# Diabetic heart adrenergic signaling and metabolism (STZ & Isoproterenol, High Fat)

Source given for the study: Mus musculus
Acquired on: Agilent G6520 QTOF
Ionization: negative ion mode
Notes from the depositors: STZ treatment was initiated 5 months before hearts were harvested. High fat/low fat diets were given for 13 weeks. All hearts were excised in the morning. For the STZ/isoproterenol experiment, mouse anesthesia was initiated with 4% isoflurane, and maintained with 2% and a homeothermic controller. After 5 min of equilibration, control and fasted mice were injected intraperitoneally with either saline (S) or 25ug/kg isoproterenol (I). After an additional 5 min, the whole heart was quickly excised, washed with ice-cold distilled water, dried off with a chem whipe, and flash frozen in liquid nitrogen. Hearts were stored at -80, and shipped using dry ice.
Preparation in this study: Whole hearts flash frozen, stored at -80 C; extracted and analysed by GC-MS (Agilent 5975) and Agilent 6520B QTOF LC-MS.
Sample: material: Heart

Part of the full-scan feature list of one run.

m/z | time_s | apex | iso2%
326.039 | 527 | 7.1e2 | -
180.926 | 529 | 9.5e2 | -
202.054 | 529 | 8.9e2 | -
572.501 | 530 | 8.0e2 | -
198.896 | 531 | 1.3e3 | -
422.231 | 531 | 6.8e2 | -
258.849 | 532 | 7.9e2 | -
291.103 | 532 | 7.0e2 | -
157.123 | 532 | 7.0e2 | -
276.053 | 533 | 8.7e2 | -
985.002 | 533 | 6.9e2 | -
120.039 | 534 | 8.4e2 | -
195.909 | 535 | 7.7e2 | -
230.920 | 536 | 8.0e2 | -
444.136 | 541 | 9.3e2 | -
329.095 | 541 | 9.0e2 | -
347.086 | 541 | 8.7e2 | -
248.049 | 541 | 8.6e2 | -
209.070 | 542 | 6.9e2 | -
288.907 | 543 | 8.1e2 | -
265.027 | 543 | 7.0e2 | -
176.983 | 545 | 1.5e3 | -
392.293 | 546 | 9.1e2 | -
193.056 | 548 | 9.9e2 | -
233.922 | 548 | 7.4e2 | -
176.985 | 549 | 1.5e3 | -
406.160 | 549 | 1.2e3 | -
235.000 | 549 | 1.1e3 | -
140.935 | 549 | 6.8e2 | -
234.924 | 550 | 8.7e2 | -
938.005 | 550 | 7.4e2 | -
228.932 | 552 | 7.2e2 | -
573.494 | 552 | 7.0e2 | -
465.135 | 553 | 1.2e3 | -
638.212 | 553 | 8.2e2 | -
208.072 | 554 | 1.4e3 | -
258.851 | 554 | 9.2e2 | -
444.139 | 554 | 8.4e2 | -
177.040 | 556 | 1.2e3 | -
199.808 | 556 | 8.9e2 | -
238.885 | 556 | 8.9e2 | -
288.906 | 556 | 8.8e2 | -
134.972 | 558 | 1.1e3 | -
256.853 | 559 | 1.1e3 | -
210.935 | 560 | 9.5e2 | -
984.994 | 560 | 8.7e2 | -
227.202 | 560 | 6.8e2 | -
156.953 | 561 | 7.5e2 | -
473.283 | 561 | 7.4e2 | -
331.105 | 563 | 7.1e2 | -
200.890 | 565 | 1.1e3 | -
180.927 | 567 | 1.3e3 | -
120.039 | 567 | 7.6e2 | -
177.043 | 568 | 1.1e3 | -
174.060 | 568 | 1.1e3 | -
938.012 | 568 | 7.2e2 | -
290.065 | 570 | 7.9e2 | -
230.986 | 570 | 7.7e2 | -
140.936 | 571 | 7.8e2 | -
98.953 | 572 | 8.3e2 | -
176.911 | 572 | 7.0e2 | -
228.933 | 573 | 1.0e3 | -
248.048 | 573 | 9.3e2 | -
152.940 | 574 | 9.3e2 | -
258.850 | 574 | 8.7e2 | -
275.107 | 575 | 1.3e3 | -
276.052 | 575 | 9.4e2 | -
265.028 | 575 | 7.9e2 | -
318.148 | 576 | 8.1e2 | -
209.073 | 576 | 6.8e2 | -
198.894 | 577 | 1.5e3 | -
291.105 | 577 | 7.0e2 | -
248.974 | 578 | 1.4e3 | -
174.955 | 578 | 7.5e2 | -
711.941 | 578 | 7.3e2 | -
240.882 | 580 | 9.6e2 | -
248.051 | 580 | 8.1e2 | -
316.069 | 580 | 6.9e2 | -
193.054 | 581 | 1.0e3 | -
389.307 | 582 | 7.7e2 | -
198.958 | 583 | 9.2e2 | -
248.974 | 586 | 1.3e3 | -
132.869 | 586 | 1.2e3 | -
177.040 | 586 | 1.1e3 | -
316.064 | 586 | 7.6e2 | -
637.209 | 587 | 1.5e3 | -
288.907 | 587 | 1.1e3 | -
230.917 | 587 | 7.4e2 | -
444.135 | 588 | 1.0e3 | -
208.072 | 588 | 1.0e3 | -
465.143 | 588 | 7.9e2 | -
636.213 | 589 | 1.5e3 | -
326.033 | 591 | 9.7e2 | -
275.103 | 592 | 1.0e3 | -
599.231 | 593 | 7.8e2 | -
289.070 | 594 | 1.2e3 | -
268.802 | 594 | 8.5e2 | -
521.111 | 594 | 7.0e2 | -
150.888 | 595 | 1.4e3 | -
94.926 | 595 | 1.2e3 | -
